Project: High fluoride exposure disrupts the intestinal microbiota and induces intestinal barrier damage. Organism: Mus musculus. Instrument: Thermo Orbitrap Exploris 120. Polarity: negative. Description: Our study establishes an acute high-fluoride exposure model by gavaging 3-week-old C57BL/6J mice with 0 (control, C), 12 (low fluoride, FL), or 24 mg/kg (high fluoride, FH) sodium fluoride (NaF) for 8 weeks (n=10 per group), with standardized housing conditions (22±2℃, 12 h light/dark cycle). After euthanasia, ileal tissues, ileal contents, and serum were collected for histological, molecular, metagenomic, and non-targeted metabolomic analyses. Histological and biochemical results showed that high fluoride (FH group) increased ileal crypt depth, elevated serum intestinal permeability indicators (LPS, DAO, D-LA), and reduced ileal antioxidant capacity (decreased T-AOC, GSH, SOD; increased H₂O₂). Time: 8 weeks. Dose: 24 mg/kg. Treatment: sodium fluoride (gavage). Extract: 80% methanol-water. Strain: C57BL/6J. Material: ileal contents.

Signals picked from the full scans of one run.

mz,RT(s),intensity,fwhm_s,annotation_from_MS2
386.9380,32,5.0e7,3,
388.9356,32,2.2e7,3,
502.9168,32,1.2e7,3,
472.9236,32,6.3e6,3,
588.9027,32,4.6e6,3,
387.9392,32,2.2e7,3,
500.9185,32,1.7e7,3,
501.9196,32,1.1e7,3,
158.9781,32,4.6e7,4,
272.9582,32,1.4e8,3,
402.9157,32,1.3e7,2,
516.8960,32,6.9e6,3,
174.9557,32,6.5e6,4,
288.9358,33,1.4e7,3,
91.0035,33,4.8e6,7,
454.9255,33,5.5e6,1,
408.9327,34,1.2e7,1,
340.9453,34,1.1e7,1,
226.9655,34,3.1e7,2,
476.9202,34,6.0e6,1,
544.9076,34,4.6e6,1,
362.9397,34,3.2e7,2,
294.9527,34,2.5e7,2,
430.9273,34,9.7e6,2,
378.9143,34,6.9e6,2,
498.9147,34,6.5e6,2,
566.9021,34,4.8e6,1,
112.9854,35,7.0e7,2,
248.9599,35,3.3e7,2,
316.9472,35,3.0e7,2,
384.9342,35,2.0e7,1,
452.9217,35,1.5e7,1,
468.8957,35,1.0e7,2,
332.9211,35,9.8e6,2,
400.9083,35,9.5e6,2,
536.8831,35,9.2e6,1,
180.9726,35,9.0e6,2,
520.9093,35,8.8e6,1,
604.8704,35,6.8e6,1,
222.0492,35,6.5e6,2,
588.8965,35,6.4e6,1,
241.0913,35,5.8e6,3,
264.9338,35,5.5e6,2,
672.8576,35,4.5e6,1,
199.0332,36,8.6e6,1,
172.0224,36,7.2e6,1,
455.1010,36,6.1e6,1,
213.0489,36,5.7e6,1,
779.2060,36,8.9e6,1,
191.9944,36,8.5e6,1,
251.0314,36,5.7e6,1,
154.0619,36,5.1e6,3,
711.2184,36,4.2e7,2,
104.0351,36,1.9e7,2,
387.1133,36,1.6e7,3,
131.0459,36,1.3e7,2,
145.0615,36,1.3e7,1,
284.0980,37,1.7e7,1,
271.0034,37,1.7e7,2,
118.0507,37,1.2e7,1,
352.1207,37,8.3e6,1,
325.1245,37,6.6e6,1,
311.1088,37,5.7e6,1,
286.1136,37,4.3e6,1,
124.0071,37,1.4e8,2,
790.2273,37,5.9e7,3,
132.0299,37,3.9e7,2,C4H6NO4-
298.1136,37,1.7e7,1,
306.0856,37,1.4e7,1,
300.1293,37,5.6e6,1,
812.2656,37,5.4e6,2,
540.1599,37,5.0e6,1,
474.1455,37,5.0e6,3,
146.0455,37,5.0e7,2,C5H9NO4 [M-H]-
249.0215,37,4.0e7,2,C4H13N2O6S2-
466.1225,37,3.4e7,4,
304.0700,37,2.5e7,3,
915.2419,37,1.1e7,2,
488.1610,37,9.8e6,3,
286.0595,37,8.7e6,2,
499.0503,37,6.7e6,2,
326.1085,37,6.2e6,2,
480.1382,38,2.2e7,2,
225.0611,38,1.8e7,4,
181.0713,38,1.4e7,3,
401.1289,38,9.6e6,2,
650.2131,38,6.6e6,3,
591.1371,38,5.4e6,3,
502.1765,38,5.2e6,2,
217.0478,38,7.8e7,3,
753.1894,38,1.5e7,3,
215.0323,38,3.2e8,3,
195.0505,38,1.7e8,3,
628.1751,38,7.3e7,4,
391.0998,38,3.2e7,3,
239.0767,39,4.9e6,4,C8H15O8-
377.0845,39,4.7e7,4,
193.0349,39,3.1e7,3,C6H9O7-
165.0400,39,1.3e7,3,C5H9O6-
267.0716,39,1.3e7,3,C9H15O9-
199.9688,39,6.4e7,6,
289.0689,39,1.0e7,3,
135.0296,39,6.3e6,2,
347.0740,39,5.2e6,3,
256.0588,40,5.9e6,2,C8H15ClNO6-
140.9860,40,4.8e6,3,C2H5O5S-
539.1371,40,1.4e8,3,
701.1898,40,3.8e7,4,
236.0771,40,8.6e6,3,C8H14NO7-
387.0702,40,7.3e6,3,
191.0557,40,4.6e6,2,C7H11O6-
122.9755,40,4.4e6,4,C2H3O4S-
766.2242,40,9.8e6,2,
704.1367,40,7.3e6,3,
262.0562,41,2.9e7,3,C9H12NO8-
201.8016,41,4.4e6,2,
197.8075,41,4.0e7,2,
195.8105,41,3.0e7,2,
209.0662,41,1.5e7,2,C7H13O7-
179.0557,41,2.4e7,6,
275.0879,41,1.3e7,2,C10H15N2O7-
223.0455,41,4.5e6,2,C7H11O8-
149.0452,42,6.5e6,2,
281.0872,42,6.0e6,2,C10H17O9-
177.0401,42,4.4e6,4,2-keto-3-deoxy-d-gluconic acid; C6H10O6 [M-H]-
133.0140,42,3.9e7,2,C4H5O5-
243.0617,42,1.0e7,2,Pseudouridine; C9H12N2O6 [M-H]-
203.0669,42,5.3e6,2,
191.0193,42,4.3e6,4,C6H7O7-
197.8075,43,2.5e7,2,
195.8105,43,1.9e7,2,
199.8046,43,1.1e7,2,
124.0071,47,1.8e7,3,
89.0242,48,2.2e7,4,
711.2186,49,1.3e7,11,
87.0086,52,4.9e6,9,C3H3O3-
89.0242,54,6.7e6,1,
549.1659,56,3.5e7,10,
103.0034,56,3.3e7,5,
607.1714,56,5.8e6,2,
128.0350,57,8.6e6,1,
89.0242,57,1.3e8,1,
191.0193,57,2.6e7,2,Citric acid; C6H8O7 [M-H]-
290.0875,57,1.2e7,2,C11H16NO8-
243.0617,57,1.0e7,2,C9H11N2O6-
167.0207,57,6.1e6,2,C5H3N4O3-
271.0058,57,5.3e6,2,C6H11N2O6S2-
331.0333,57,4.3e6,2,
89.0242,58,1.3e8,2,
151.0258,58,9.6e6,2,
206.0489,58,4.4e6,2,
128.0350,58,2.5e7,2,C5H6NO3-
160.0611,58,8.2e6,2,C6H11NO4 [M-H]-
188.0560,60,9.1e6,3,N-acetyl-dl-glutamic acid; C7H11NO5 [M-H]-
245.0774,60,6.6e6,3,C9H13N2O6-
180.0662,61,4.6e6,2,
257.0774,61,7.7e6,3,C10H13N2O6-
273.0723,64,7.0e6,3,
245.1138,64,5.3e6,3,C10H17N2O5-
263.0435,64,4.4e6,2,
142.0506,64,1.1e7,1,C6H8NO3-
117.0191,65,4.0e7,3,C4H5O4-
130.0507,65,1.6e7,1,
266.0889,65,1.5e7,2,C10H12N5O4-
217.1189,65,5.8e6,2,
130.0507,66,1.9e7,2,
251.0780,67,1.2e7,3,C10H11N4O4-
259.1294,67,9.1e6,6,
276.0171,68,7.0e6,5,
230.1142,69,4.8e6,3,C9H16N3O4-
267.0730,69,9.2e6,3,C10H11N4O5-
182.0455,69,7.9e6,3,
96.9599,71,5.5e6,36,
89.0242,84,4.4e6,4,C3H5O3-
245.1138,92,1.1e7,5,C10H17N2O5-
277.0857,98,1.1e7,6,gamma-Glutamylmethionine; C10H18N2O5S [M-H]-
287.0879,98,5.4e6,6,C11H15N2O7-
222.0404,99,8.3e6,7,C10H8NO5-
164.0713,107,5.1e6,5,C9H10NO2-
310.0013,107,4.7e6,11,
429.0744,108,7.4e6,6,
217.1189,108,5.1e6,5,C9H17N2O4-
187.1084,129,6.3e6,7,C8H15N2O3-
218.1030,135,1.0e7,7,C9H17NO5 [M-H]-
187.1084,152,1.2e7,6,
229.1553,174,7.4e6,3,C11H21N2O3-
229.1553,184,6.3e6,2,C11H21N2O3-
259.1294,186,2.8e7,2,C11H19N2O5-
221.0927,186,1.7e7,2,C11H13N2O3-
227.1033,186,7.6e6,2,
203.0821,186,7.8e7,2,
407.1713,186,5.1e7,2,C22H23N4O4-
323.1340,187,2.0e7,2,
198.0324,188,1.1e7,2,C9H9ClNO2-
259.1292,190,1.1e8,2,
519.2662,190,1.4e7,1,C22H39N4O10-
279.0982,191,4.8e6,2,Asp-Phe; C13H16N2O5 [M-H]-
443.1913,193,2.6e7,2,C21H31O10-
190.0540,194,3.5e7,2,
303.0618,195,5.7e6,2,C14H11N2O6-
433.1132,197,5.4e6,2,C21H21O10-
563.1609,197,1.1e7,2,C23H31O16-
388.1716,197,6.4e6,2,C16H26N3O8-
293.1136,197,1.0e8,2,
587.2349,197,1.3e7,1,C28H35N4O10-
91.0035,198,5.1e6,86,
323.1341,198,1.0e7,2,C13H23O9-
286.1768,199,4.8e6,2,C13H24N3O4-
431.1188,200,4.5e6,2,Licoagroside B; C18H24O12 [M-H]-
243.1710,200,4.4e6,2,
307.0851,201,1.4e7,3,C12H19O7S-
206.0455,202,3.1e7,2,
477.1030,202,1.3e7,2,
422.1560,202,7.5e6,2,C19H24N3O8-
431.0978,202,4.5e6,2,
387.1651,205,8.4e6,2,
565.2494,205,8.4e6,2,
421.1356,206,6.6e6,2,C18H21N4O8-
332.1245,206,2.2e7,2,
273.0069,206,2.1e7,4,C10H9O7S-
129.0555,206,6.0e6,5,
563.1398,207,7.9e6,3,Isoschaftoside; C26H28O14 [M-H]-
305.0694,208,3.5e7,3,C12H17O7S-
351.0680,208,8.6e6,2,C12H19N2O6S2-
431.1915,208,5.3e6,2,C20H31O10-
563.2337,208,5.2e6,2,
307.0850,208,7.0e6,3,
241.1189,209,8.5e6,2,C11H17N2O4-
319.1393,210,7.5e6,2,C14H23O8-
415.1601,210,5.8e6,2,
212.0019,210,7.6e6,5,C8H6NO4S-
285.1702,211,5.3e6,2,
227.1285,211,4.6e6,2,C12H19O4-
381.0751,211,5.0e6,3,C16H17N2O7S-
404.1915,212,6.4e6,2,C18H30NO9-
495.1176,212,2.4e8,2,
348.0860,212,3.2e7,2,
991.2432,212,1.4e7,2,
91.0035,212,5.4e6,21,
461.1080,212,5.2e6,2,
241.1189,213,1.5e7,2,C11H17N2O4-
493.0980,213,6.5e6,2,
447.0923,213,1.5e7,2,
371.0976,215,5.0e6,2,6-(3-benzoyloxy-2-hydroxypropoxy)-3;4;5-trihydroxyoxane-2-carboxylic acid; C16H20O10 [M-H]-
129.0555,215,5.9e6,4,
438.0969,216,1.2e7,3,C18H20N3O8S-
291.0651,216,7.1e6,3,
307.1393,216,4.3e6,3,C13H23O8-
243.1234,217,9.1e6,2,C12H19O5-
381.0753,217,5.2e6,3,C16H17N2O7S-
415.1027,218,4.6e6,2,
190.0506,218,7.4e6,2,
656.2963,219,1.1e7,2,
225.1128,219,5.0e6,2,C12H17O4-
528.2628,221,1.4e7,3,
307.1215,221,6.0e6,3,C13H23O6S-
349.0015,221,2.2e7,3,C15H9O8S-
361.2223,223,5.6e6,3,C18H33O7-
578.4166,224,1.2e7,3,
575.2702,224,5.3e6,2,
477.1029,224,4.3e7,2,
512.2680,224,8.3e6,3,
187.0067,225,6.7e6,4,
677.3016,226,1.7e7,3,
217.1077,227,7.1e6,2,C10H17O5-
305.1058,228,1.2e7,5,
500.2672,228,3.4e8,3,
503.2657,228,4.5e6,3,
676.3359,229,3.6e7,3,
596.2752,231,8.1e6,2,
333.0067,232,3.7e7,5,C15H9O7S-
580.4321,232,2.3e7,3,
507.2591,232,8.1e6,2,C27H39O9-
530.2780,232,1.3e8,4,
535.3741,233,5.0e6,3,
364.9963,233,1.1e7,4,C15H9O9S-
373.1858,233,7.3e6,2,
563.3802,234,3.0e7,2,
698.3065,234,1.1e7,3,
609.3858,234,5.0e6,2,C31H53N4O8-
498.2521,235,1.9e7,3,
660.3410,235,9.7e6,4,
469.2648,235,5.2e6,2,C22H37N4O7-
507.2590,235,5.8e6,2,C27H39O9-
533.3586,236,1.2e7,2,C30H49N2O6-
343.2116,236,5.6e6,3,C18H31O6-
243.1232,236,5.9e6,2,4-Oxododecanedioic acid; C12H20O5 [M-H]-
269.0449,236,3.8e7,2,
329.1026,237,9.2e6,2,C18H17O6-
469.2799,237,2.2e7,2,
467.2124,237,1.7e7,2,
423.2740,237,7.3e6,3,
510.2520,237,9.5e6,7,
91.0035,237,5.7e6,13,
561.3648,237,1.2e7,2,C30H49N4O6-
938.5641,238,4.5e6,3,
521.3579,238,4.6e6,2,
204.0661,238,6.0e6,2,C11H10NO3-
187.0971,239,1.1e7,2,Azelaic acid; C9H16O4 [M-H]-
544.3369,239,4.5e6,2,
436.2364,240,2.0e7,3,
514.2822,241,3.6e9,5,
517.2822,241,4.7e7,5,
676.3354,241,8.7e6,3,
128.5721,241,7.2e6,5,
484.2732,241,7.6e6,4,
483.2355,241,5.9e6,7,C21H40O10P-
547.2929,243,5.0e6,4,
535.3739,244,7.7e6,2,C30H51N2O6-
512.2673,245,6.0e8,3,
349.0012,245,6.0e7,5,C15H9O8S-
535.3378,245,5.4e6,2,
351.0532,246,9.3e6,6,C16H15O7S-
452.2309,246,4.7e6,3,
563.3802,246,1.4e7,2,C30H51N4O6-
554.2783,246,9.8e6,4,
936.5478,246,6.1e6,3,
934.5334,246,4.4e6,2,
393.1940,246,1.2e7,6,
467.2639,247,3.3e7,2,C25H39O8-
415.1962,247,9.9e6,3,C20H31O9-
523.3739,247,1.2e7,2,
546.3536,247,1.3e7,2,
500.3479,247,4.4e6,2,
498.2882,248,9.4e7,4,
295.6084,248,7.2e6,16,
535.3740,248,1.2e7,2,C30H51N2O6-
537.3899,249,1.8e7,2,
418.2799,249,5.0e6,2,
253.0500,249,4.7e7,2,
494.3113,249,6.7e6,3,
569.3319,250,1.1e7,2,
91.0035,250,5.5e6,55,
423.2741,250,2.9e7,6,C24H39O6-
393.0638,250,5.0e6,5,C18H17O8S-
469.2795,250,8.2e7,4,
556.2938,250,4.6e7,5,
847.5554,250,5.1e6,2,
583.3113,251,6.3e6,3,C30H47O11-
434.2205,251,4.6e6,9,
377.0688,251,6.7e7,5,C18H17O7S-
285.0398,251,2.1e7,2,
467.2640,251,9.9e6,5,C25H39O8-
544.2579,251,4.6e6,4,C26H42NO9S-
421.2584,252,6.3e6,4,C24H37O6-
473.2568,252,4.6e6,3,
647.3422,252,4.4e7,2,C35H51O11-
464.3007,252,3.1e7,2,
663.3371,252,1.3e7,3,C35H51O12-
544.2940,252,5.6e6,3,
540.2990,253,5.0e6,2,C28H46NO7S-
615.3373,253,4.3e7,2,C31H51O12-
492.2956,253,7.1e6,3,
581.7859,254,4.8e6,3,
353.0325,254,4.4e6,5,
569.3319,254,5.0e7,3,
547.2934,254,4.8e6,6,
415.1961,254,9.8e6,2,C20H31O9-
494.2570,254,6.2e6,8,
583.3114,255,1.7e7,2,
297.6148,255,5.7e6,13,
483.2047,255,9.8e6,4,
567.3164,255,8.5e6,3,
296.6162,256,7.2e7,14,
418.2257,256,1.6e7,4,C20H36NO6S-
938.5644,256,5.4e6,4,
594.2401,256,5.2e6,10,
514.2827,256,9.0e8,4,
498.2882,256,2.2e8,5,
517.2819,256,1.2e7,4,
491.2637,256,6.2e6,3,C27H39O8-
647.3421,257,3.2e7,3,C35H51O11-
409.1890,257,2.2e7,7,C18H33O8S-
487.3054,257,1.3e7,2,
464.3006,257,5.0e7,2,
979.5911,257,1.1e7,2,
496.2728,258,3.3e7,9,
922.5695,258,5.7e6,2,
453.2846,258,3.7e7,2,
407.2792,258,1.7e7,3,
421.2585,259,6.0e6,4,C24H37O6-
462.2849,260,3.8e7,2,
535.3378,260,6.3e6,2,C29H47N2O7-
481.2070,261,1.0e7,2,C24H33O10-
451.2692,261,8.0e6,3,C25H39O7-
663.3372,261,7.3e6,3,C35H51O12-
429.2121,262,1.6e7,2,C21H33O9-
329.2328,262,4.5e6,2,
403.2691,262,4.4e6,3,C21H39O7-
327.2169,263,2.4e7,3,
393.1942,263,1.1e7,19,C18H33O7S-
485.2204,263,5.6e7,4,
649.3579,263,1.3e7,4,C35H53O11-
478.3164,263,5.4e6,3,
553.3369,264,4.7e7,2,C30H49O9-
510.2521,264,9.6e6,4,
288.6188,264,6.8e6,14,
542.3146,264,6.3e6,2,C28H48NO7S-
521.3228,264,4.8e6,2,
599.3424,264,2.7e7,2,C31H51O11-
